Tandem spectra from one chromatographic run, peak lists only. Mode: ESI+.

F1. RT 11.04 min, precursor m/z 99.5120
78.999	83
83.995	81
88.004	779
89.000	71
97.010	1000
98.008	498

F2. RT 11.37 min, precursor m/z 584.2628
227.118	40
271.143	60
286.131	171
287.135	54
297.123	62
299.139	1000
300.142	206
581.396	37
582.251	39
584.263	306

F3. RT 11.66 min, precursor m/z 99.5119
78.999	143
83.998	74
87.862	51
87.908	63
88.004	672
89.002	263
97.010	1000
97.085	83
98.006	133

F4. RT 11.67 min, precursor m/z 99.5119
78.998	260
79.989	76
84.996	76
87.007	108
87.989	72
88.004	268
96.986	68
97.008	1000
98.006	376

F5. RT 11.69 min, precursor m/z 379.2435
184.073	1000
185.075	79
192.032	52
192.173	50
251.119	102
252.121	94
368.733	48
370.234	176
371.234	91
379.239	250

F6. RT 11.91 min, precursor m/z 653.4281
281.247	336
299.257	346
371.174	165
373.191	223
389.186	280
391.199	1000
392.201	249
393.195	538
650.461	344
653.422	524

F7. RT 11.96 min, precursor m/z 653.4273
281.248	341
299.258	318
371.172	178
373.187	180
389.182	276
391.199	1000
392.200	299
393.196	350
650.458	159
653.426	374

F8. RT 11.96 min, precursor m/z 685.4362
118.084	22
124.999	43
184.073	437
185.077	19
281.244	20
299.261	17
391.203	33
429.083	16
653.419	23
685.438	1000

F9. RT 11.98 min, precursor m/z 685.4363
95.085	30
111.119	27
183.140	26
184.073	544
185.081	32
277.213	30
299.257	34
327.078	26
391.200	85
685.438	1000

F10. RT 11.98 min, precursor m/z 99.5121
78.996	165
88.004	498
89.003	101
93.998	86
97.008	1000
98.007	289

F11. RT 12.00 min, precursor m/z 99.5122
79.000	265
83.937	146
83.996	113
88.004	563
88.999	223
97.009	1000
98.005	285

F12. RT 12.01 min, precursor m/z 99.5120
78.999	146
83.998	85
87.972	65
88.004	1000
88.069	89
89.001	75
92.999	49
97.009	565
98.006	77

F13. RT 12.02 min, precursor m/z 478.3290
95.084	249
127.110	207
136.124	194
215.120	194
253.200	226
307.120	258
317.132	221
449.777	230
475.367	267
478.334	1000

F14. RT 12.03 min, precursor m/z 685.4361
124.999	47
184.073	1000
185.075	28
683.485	21
685.436	757

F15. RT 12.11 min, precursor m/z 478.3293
135.117	283
186.103	230
304.267	291
441.380	465
444.398	204
459.399	217
461.397	443
475.269	209
476.385	252
478.325	1000

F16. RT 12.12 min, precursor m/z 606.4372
173.098	78
258.150	123
276.157	334
277.162	129
304.151	285
322.166	936
323.170	235
434.293	123
604.446	77
606.442	1000

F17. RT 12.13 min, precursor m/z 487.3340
263.083	434
264.083	68
319.146	556
320.143	163
375.208	1000
376.212	298
431.276	586
432.276	129
469.399	77
487.332	893

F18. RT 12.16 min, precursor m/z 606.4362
258.150	111
276.160	248
322.166	728
323.174	210
434.287	186
546.417	135
603.474	87
603.509	151
604.506	99
606.438	1000

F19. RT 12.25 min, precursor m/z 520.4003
149.103	95
184.073	195
191.105	165
232.135	103
250.143	587
251.145	131
278.141	313
296.154	106
408.274	117
520.403	1000

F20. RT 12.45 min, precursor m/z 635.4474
185.010	76
253.073	109
335.156	180
353.164	68
521.312	132
523.324	136
632.486	91
633.433	622
633.500	81
635.449	1000

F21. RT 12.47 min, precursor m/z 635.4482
151.005	58
185.010	62
335.141	58
521.312	119
523.315	112
524.323	90
561.483	60
633.433	917
633.493	66
635.448	1000

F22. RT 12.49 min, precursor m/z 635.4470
174.991	62
193.084	68
335.155	100
521.311	116
523.322	83
632.492	160
633.373	88
633.435	739
633.503	68
635.450	1000

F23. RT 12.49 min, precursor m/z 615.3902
169.050	211
195.063	185
223.058	243
241.072	618
259.080	202
279.230	376
280.239	186
337.168	1000
337.238	254
338.172	216

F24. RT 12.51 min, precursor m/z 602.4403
281.246	201
282.252	76
299.263	226
300.262	97
490.316	109
599.330	64
599.461	251
600.430	244
600.458	187
602.438	1000

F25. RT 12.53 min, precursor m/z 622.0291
95.083	71
123.041	79
184.072	78
339.251	74
455.994	77
540.018	64
618.475	146
619.495	473
620.501	225
622.027	1000

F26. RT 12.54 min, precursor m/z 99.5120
76.934	63
78.997	302
88.003	729
92.999	109
96.918	99
97.009	1000
98.005	309

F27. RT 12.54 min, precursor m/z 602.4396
281.247	196
282.248	69
299.258	112
321.244	108
490.311	119
599.468	344
599.520	54
600.422	191
600.469	233
602.440	1000

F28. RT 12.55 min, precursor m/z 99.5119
78.998	60
79.054	33
79.996	28
88.005	412
89.002	53
93.003	58
97.010	1000
97.095	35
97.134	25
98.007	177

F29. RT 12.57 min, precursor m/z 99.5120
78.997	87
79.997	79
88.004	383
88.090	45
89.003	235
97.009	1000
98.007	136

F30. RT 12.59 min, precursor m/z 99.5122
78.998	140
83.993	98
84.944	25
88.004	1000
88.097	48
89.002	161
93.003	73
97.009	687
97.122	30
98.008	238

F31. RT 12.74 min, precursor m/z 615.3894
182.994	207
187.002	263
215.018	309
279.233	227
335.148	278
337.165	1000
339.162	556
613.370	393
613.501	306
615.394	428

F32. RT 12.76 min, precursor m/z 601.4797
119.084	57
265.248	60
277.215	74
299.254	124
317.211	67
537.445	45
599.280	51
599.328	49
599.463	172
601.484	1000

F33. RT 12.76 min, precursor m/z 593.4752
183.137	249
279.232	284
281.243	103
295.229	94
297.242	179
310.309	103
339.253	197
590.463	81
591.455	128
593.473	1000

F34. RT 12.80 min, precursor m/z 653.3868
139.039	45
184.072	55
185.009	52
274.248	46
277.223	59
313.159	46
561.487	51
650.541	98
651.410	81
653.386	1000

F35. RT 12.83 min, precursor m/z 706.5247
125.001	37
128.033	30
184.073	1000
185.076	39
326.160	31
438.284	31
703.575	34
704.527	205
704.590	49
706.525	175

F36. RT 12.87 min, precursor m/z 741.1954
149.045	293
184.073	769
281.051	327
299.061	1000
300.064	262
359.028	260
415.039	175
429.091	386
503.110	328
504.107	179

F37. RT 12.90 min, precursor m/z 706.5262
124.998	65
184.074	1000
185.079	65
260.127	70
306.132	75
482.280	63
594.404	99
595.401	50
704.522	162
706.525	472

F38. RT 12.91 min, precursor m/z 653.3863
170.994	62
184.082	51
203.023	65
322.166	57
339.159	64
381.185	62
613.375	54
650.508	74
650.573	64
653.390	1000

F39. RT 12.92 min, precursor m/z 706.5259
125.000	71
184.073	1000
185.076	75
260.125	73
306.132	154
436.268	71
482.276	146
594.399	167
704.529	161
706.525	699

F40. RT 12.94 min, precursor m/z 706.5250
184.073	1000
185.077	93
306.133	66
482.275	124
483.278	61
594.399	152
595.403	71
703.564	65
704.524	212
706.529	581

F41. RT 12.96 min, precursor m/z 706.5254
125.000	45
184.073	1000
185.076	75
324.141	42
436.274	42
482.275	102
594.401	99
703.574	49
704.526	141
706.526	333

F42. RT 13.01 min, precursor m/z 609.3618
111.114	45
133.103	59
263.234	50
279.236	49
337.178	50
434.296	49
501.463	55
589.528	60
606.406	60
609.362	1000

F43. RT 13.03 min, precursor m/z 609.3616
97.065	29
122.068	32
177.090	36
339.195	31
359.165	33
519.475	32
580.827	32
607.461	28
607.513	34
609.358	1000

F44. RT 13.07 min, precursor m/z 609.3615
85.069	37
94.030	37
95.085	45
123.080	50
147.045	36
185.155	46
209.077	41
227.115	36
501.471	90
609.357	1000

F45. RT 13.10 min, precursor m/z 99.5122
78.998	235
82.915	74
88.004	617
97.010	1000
98.008	120

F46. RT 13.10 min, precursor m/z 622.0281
227.924	78
289.947	51
343.218	55
393.969	60
540.002	102
618.480	54
619.396	75
619.497	98
619.552	66
622.029	1000

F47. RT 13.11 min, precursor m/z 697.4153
135.086	33
141.145	29
184.073	348
185.075	49
185.150	29
279.136	34
545.490	55
653.416	49
653.444	41
697.415	1000

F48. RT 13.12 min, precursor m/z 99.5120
78.998	205
79.039	37
80.973	88
88.004	1000
89.001	198
90.017	46
97.010	814
98.006	311

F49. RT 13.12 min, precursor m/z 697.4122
101.077	54
139.071	65
164.006	59
184.075	662
227.126	71
289.172	51
463.219	48
604.022	47
617.393	54
697.414	1000

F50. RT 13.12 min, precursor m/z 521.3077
164.112	42
184.073	130
191.006	37
223.064	63
281.054	39
293.191	46
317.197	39
463.247	39
519.400	65
521.310	1000

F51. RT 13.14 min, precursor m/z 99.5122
78.999	57
88.004	477
89.004	97
97.009	1000
98.006	328

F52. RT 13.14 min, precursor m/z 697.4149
131.083	32
184.074	516
185.130	35
219.068	34
253.090	49
281.249	33
325.110	36
527.476	47
579.530	42
697.418	1000

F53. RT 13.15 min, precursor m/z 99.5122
78.998	374
83.989	108
85.993	101
88.004	680
97.009	1000
98.007	269

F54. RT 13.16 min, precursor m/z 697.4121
86.101	33
124.997	35
174.984	45
184.071	370
211.113	33
230.121	33
364.264	39
527.478	87
694.443	33
697.412	1000

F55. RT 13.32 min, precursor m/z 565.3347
99.081	51
199.080	39
282.282	82
310.313	62
527.457	49
562.383	39
562.427	38
562.491	120
563.335	46
565.334	1000

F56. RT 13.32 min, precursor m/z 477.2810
83.085	100
113.065	94
118.088	105
143.071	104
162.906	103
169.083	97
251.045	125
307.108	108
475.405	94
477.283	1000

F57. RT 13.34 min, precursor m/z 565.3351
109.099	65
123.041	56
123.116	57
282.279	104
544.484	58
562.400	60
562.477	92
563.295	57
563.505	110
565.337	1000

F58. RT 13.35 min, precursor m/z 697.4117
86.095	45
165.089	42
184.074	430
193.158	156
221.146	43
251.044	46
307.105	65
363.174	55
475.294	108
697.411	1000

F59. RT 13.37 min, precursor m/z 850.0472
125.000	72
184.073	1000
185.079	68
299.923	44
807.998	506
809.000	110
834.604	110
835.602	54
847.614	73
850.045	43

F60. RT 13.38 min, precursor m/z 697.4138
124.999	85
151.110	135
165.094	90
184.073	343
193.156	269
221.156	287
307.115	103
419.227	96
475.292	135
697.415	1000

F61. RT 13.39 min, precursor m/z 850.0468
86.098	70
124.999	67
184.073	1000
431.943	57
543.958	61
808.000	424
832.592	56
834.597	92
846.601	60
850.035	108

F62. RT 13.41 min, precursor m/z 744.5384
184.073	1000
364.259	141
385.274	158
599.503	105
600.506	225
601.510	87
632.413	81
741.441	786
742.445	490
744.540	853

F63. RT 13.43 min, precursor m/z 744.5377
184.074	975
364.255	127
385.276	317
599.506	159
600.513	269
607.515	111
741.438	1000
742.443	462
742.519	138
744.539	565

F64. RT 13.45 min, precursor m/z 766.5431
79.052	72
95.089	40
97.066	51
123.116	55
184.073	1000
185.076	66
203.183	41
339.298	136
625.529	340
626.523	290

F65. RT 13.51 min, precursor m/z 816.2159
124.999	39
184.073	1000
185.078	103
239.094	50
299.059	80
355.069	120
356.072	58
812.609	111
813.611	65
813.682	58

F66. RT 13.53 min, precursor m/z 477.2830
95.048	55
105.066	51
121.012	96
137.061	92
227.188	57
264.852	58
267.156	61
364.960	53
475.396	58
477.281	1000

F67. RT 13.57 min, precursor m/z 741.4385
117.090	50
124.998	63
184.074	561
359.169	40
419.185	48
429.091	57
599.509	251
600.510	101
739.700	55
741.437	1000

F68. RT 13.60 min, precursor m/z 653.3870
155.106	31
199.024	31
315.141	32
369.196	27
403.204	36
421.180	32
533.279	27
619.415	31
651.425	25
653.388	1000

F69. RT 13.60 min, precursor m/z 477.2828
83.054	35
111.116	36
123.043	45
163.987	36
184.085	39
243.121	37
251.044	44
475.263	84
475.345	44
477.283	1000

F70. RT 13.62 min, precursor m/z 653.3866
170.054	27
184.071	21
271.151	21
319.116	24
337.145	22
383.142	33
551.324	34
615.391	35
651.329	27
653.388	1000

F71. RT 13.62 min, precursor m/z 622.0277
186.962	96
252.936	95
288.932	61
393.967	71
477.995	62
619.427	92
619.539	64
620.336	69
620.415	152
622.026	1000

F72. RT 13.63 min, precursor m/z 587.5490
145.103	17
190.168	15
255.117	15
255.141	20
297.118	17
299.145	20
310.305	22
325.169	16
585.495	16
587.550	1000

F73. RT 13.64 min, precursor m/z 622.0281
245.941	75
281.307	62
335.118	56
339.187	54
455.986	75
540.007	110
558.003	56
619.404	120
620.414	106
622.027	1000

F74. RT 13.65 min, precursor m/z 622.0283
97.066	53
177.107	55
349.960	53
378.217	44
473.069	48
525.864	49
619.302	48
619.413	198
620.424	129
622.030	1000

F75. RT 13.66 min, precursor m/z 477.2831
83.060	54
85.063	67
97.102	55
103.890	65
193.087	61
249.146	52
251.044	81
253.116	53
363.179	57
477.282	1000

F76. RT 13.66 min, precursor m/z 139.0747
79.021	69
95.085	52
115.964	61
116.971	98
121.087	82
126.060	124
139.077	1000

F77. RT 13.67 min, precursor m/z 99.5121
79.001	463
79.998	160
88.004	1000
89.002	310
97.010	792
98.003	231

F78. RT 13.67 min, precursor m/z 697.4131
86.096	45
125.002	85
183.061	24
184.072	1000
323.139	21
447.236	21
697.410	625

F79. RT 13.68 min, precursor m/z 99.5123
79.000	75
79.997	67
83.996	57
88.004	292
89.002	208
92.949	65
97.009	1000
98.007	231

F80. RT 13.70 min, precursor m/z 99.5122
78.999	190
80.050	84
83.998	190
88.006	797
89.001	279
93.001	89
97.008	1000
98.008	92

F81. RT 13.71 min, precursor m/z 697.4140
125.000	96
184.073	1000
271.116	20
295.156	23
375.163	23
451.348	21
695.341	30
697.410	685

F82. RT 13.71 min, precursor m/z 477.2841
169.909	58
171.005	55
179.103	61
207.122	55
221.112	55
263.135	61
293.907	61
363.171	132
381.087	72
477.283	1000

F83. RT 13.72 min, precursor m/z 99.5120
79.000	149
81.068	30
83.996	104
88.005	378
89.001	44
90.004	43
93.001	61
94.000	63
97.010	1000
98.009	134

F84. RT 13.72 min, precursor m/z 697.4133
86.095	62
125.000	73
184.073	1000
695.368	35
697.414	527

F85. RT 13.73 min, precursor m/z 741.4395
80.047	31
123.042	45
124.998	69
184.072	394
521.312	34
599.493	104
600.512	45
737.491	29
739.476	57
741.441	1000

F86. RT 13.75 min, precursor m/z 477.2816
123.082	43
180.106	37
267.266	37
307.124	57
363.159	55
446.196	37
461.447	44
475.278	51
475.343	55
477.280	1000

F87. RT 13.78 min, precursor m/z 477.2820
123.083	44
140.079	41
179.068	53
197.075	44
209.082	44
253.040	42
307.110	49
474.370	74
475.350	77
477.281	1000

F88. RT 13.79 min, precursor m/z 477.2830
128.061	42
211.090	47
253.099	43
295.183	43
329.159	48
369.826	45
376.329	43
474.233	49
475.220	66
477.284	1000

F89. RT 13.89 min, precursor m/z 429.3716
165.090	507
166.092	211
191.107	172
205.125	205
221.124	163
255.122	202
337.168	252
427.232	739
427.306	297
429.375	1000

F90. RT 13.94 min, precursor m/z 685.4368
137.057	85
181.948	62
184.071	151
187.153	60
189.053	71
377.764	73
458.729	66
683.362	62
683.414	109
685.433	1000

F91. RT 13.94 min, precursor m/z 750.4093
184.072	1000
185.080	102
219.091	94
693.348	166
709.380	786
710.381	321
711.373	242
712.373	165
746.572	89
747.599	174

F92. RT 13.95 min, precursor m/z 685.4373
123.042	47
184.076	143
205.193	49
251.125	63
321.175	47
623.382	68
682.451	49
683.452	81
683.554	65
685.438	1000

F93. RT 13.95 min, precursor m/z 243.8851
83.087	207
89.950	180
124.087	315
156.133	239
162.910	261
183.149	1000
192.877	140
238.874	297
242.246	198
242.281	234

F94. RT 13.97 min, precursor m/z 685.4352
124.998	87
165.090	82
184.074	106
197.062	51
369.349	50
434.763	57
608.038	53
682.445	117
683.336	66
685.435	1000

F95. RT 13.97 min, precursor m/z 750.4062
184.073	739
219.094	86
315.054	80
331.142	63
693.357	128
709.381	1000
710.384	421
711.383	418
712.390	166
747.580	147

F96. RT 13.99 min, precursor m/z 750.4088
125.001	96
184.073	610
364.264	67
693.345	188
695.354	128
709.379	1000
710.387	436
711.380	582
712.392	135
746.568	85

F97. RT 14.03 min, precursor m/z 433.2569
97.064	100
123.076	72
165.089	209
184.073	82
195.002	75
293.976	72
430.377	77
431.354	98
431.390	104
433.261	1000

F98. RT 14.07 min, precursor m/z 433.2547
85.979	91
123.041	105
165.087	112
178.092	86
183.105	93
184.073	103
284.106	95
431.211	105
431.355	105
433.259	1000

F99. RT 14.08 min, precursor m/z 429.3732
80.052	147
102.076	153
140.066	166
165.091	607
213.025	147
213.082	137
303.233	166
383.373	121
427.305	735
429.378	1000

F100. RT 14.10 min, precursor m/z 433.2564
137.054	84
141.094	92
153.144	82
179.104	82
184.072	86
188.014	81
205.122	99
430.375	244
431.363	139
433.258	1000

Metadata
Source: Homo sapiens
Instrument: maXis 4G
Preparation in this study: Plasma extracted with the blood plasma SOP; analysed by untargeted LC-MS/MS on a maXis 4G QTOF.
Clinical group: healthy
Material: blood plasma
Dataset: Nobel twin study blood plasma
